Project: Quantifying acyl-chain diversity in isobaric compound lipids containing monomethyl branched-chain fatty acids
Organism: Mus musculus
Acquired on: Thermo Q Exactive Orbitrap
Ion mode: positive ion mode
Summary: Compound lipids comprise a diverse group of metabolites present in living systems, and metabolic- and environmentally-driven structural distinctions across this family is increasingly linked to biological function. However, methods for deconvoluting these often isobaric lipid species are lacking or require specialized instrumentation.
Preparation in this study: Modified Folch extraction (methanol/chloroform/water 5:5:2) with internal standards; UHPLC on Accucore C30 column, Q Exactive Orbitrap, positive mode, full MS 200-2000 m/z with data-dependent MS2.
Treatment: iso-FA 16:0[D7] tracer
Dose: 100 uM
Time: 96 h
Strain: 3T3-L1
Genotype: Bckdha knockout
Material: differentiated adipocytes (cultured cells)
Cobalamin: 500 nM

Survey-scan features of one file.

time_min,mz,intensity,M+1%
27.28,899.9127,7.6e5,60
27.28,927.9442,7.5e5,70
27.28,885.8971,5.0e5,63
27.31,866.8165,2.9e6,64
27.31,920.9344,6.0e5,71
27.34,912.8377,1.3e6,64
27.34,572.5995,5.0e5,-
27.34,917.7930,3.5e5,61
27.37,589.5550,2.5e6,42
27.38,822.7898,3.5e6,53
27.38,558.5470,1.4e6,37
27.38,887.9128,1.3e6,55
27.38,890.8535,1.0e6,63
27.38,901.9282,9.6e5,66
27.38,846.8679,9.4e5,30
27.38,873.8967,8.8e5,68
27.38,932.9005,7.1e5,75
27.38,859.8812,5.8e5,64
27.38,883.7502,5.5e5,45
27.40,867.7772,2.7e6,64
27.40,800.8079,1.9e6,58
27.40,845.7962,9.9e5,64
27.40,946.9155,5.5e5,74
27.40,838.7638,5.4e5,50
27.40,918.8852,5.2e5,69
27.40,904.8694,4.2e5,71
27.40,543.5611,3.6e5,-
27.43,829.7976,2.6e6,53
27.43,846.7539,2.0e6,57
27.43,818.7240,1.7e6,61
27.43,794.7224,1.6e6,55
27.43,827.7824,1.5e6,55
27.43,855.8135,1.2e6,61
27.43,792.7067,1.1e6,47
27.43,874.7851,9.0e5,59
27.43,796.7372,8.3e5,50
27.43,801.7668,5.7e5,57
27.43,832.8168,5.6e5,-
27.43,732.5522,4.6e5,-
27.43,883.8437,4.5e5,62
27.43,836.7704,4.2e5,-
27.43,808.7378,3.6e5,-
27.43,803.7815,3.6e5,-
27.44,939.9073,2.3e6,65
27.46,894.9191,1.3e6,72
27.50,864.8340,3.6e6,56
27.50,819.7798,3.2e6,60
27.50,906.8847,2.4e6,65
27.50,920.8999,1.7e6,68
27.50,892.8688,1.7e6,62
27.50,878.8532,1.3e6,57
27.50,857.7353,9.4e5,58
27.50,591.5704,5.7e5,45
27.50,941.9168,5.5e5,-
27.52,824.7684,3.0e6,54
27.52,577.5186,2.5e6,40
27.52,866.8140,2.1e6,65
27.52,876.8003,1.6e6,64
27.52,878.8143,1.5e6,60
27.52,831.8124,1.3e6,50
27.52,930.8477,7.7e5,67
27.52,1102.9948,4.7e5,84
27.52,885.8598,4.6e5,59
27.54,857.8283,1.4e6,66
27.56,535.5083,8.9e5,40
27.57,1076.9790,5.6e5,66
27.57,963.8351,4.2e5,78
27.59,884.8202,1.8e6,67
27.62,958.8794,3.6e6,65
27.62,565.5514,1.6e6,40
27.62,369.3511,9.6e5,34
27.62,613.5705,6.6e5,54
27.63,880.8686,2.5e6,64
27.63,866.8528,1.9e6,59
27.63,839.8241,1.8e6,30
27.63,894.8838,1.7e6,76
27.63,852.8372,1.3e6,61
27.63,831.7198,1.1e6,58
27.63,1608.5037,5.7e5,110
27.63,914.8524,5.5e5,64
27.63,824.8064,3.9e5,51
27.65,509.4927,5.2e5,50
27.66,850.7842,3.2e6,56
27.66,829.7975,2.3e6,66
27.66,846.7540,1.7e6,68
27.66,876.8007,1.5e6,59
27.66,857.8283,1.5e6,-
27.66,794.7228,1.5e6,52
27.66,827.7818,1.5e6,59
27.66,818.7226,1.4e6,62
27.66,855.8132,1.2e6,53
27.66,792.7071,1.0e6,-
27.66,874.7852,9.5e5,64
27.66,796.7367,7.3e5,-
27.66,853.8008,4.9e5,-
27.66,801.7663,4.6e5,-
27.66,862.7837,4.5e5,43
27.66,808.7380,4.1e5,50
27.66,836.7698,4.1e5,-
27.66,883.8428,4.0e5,-
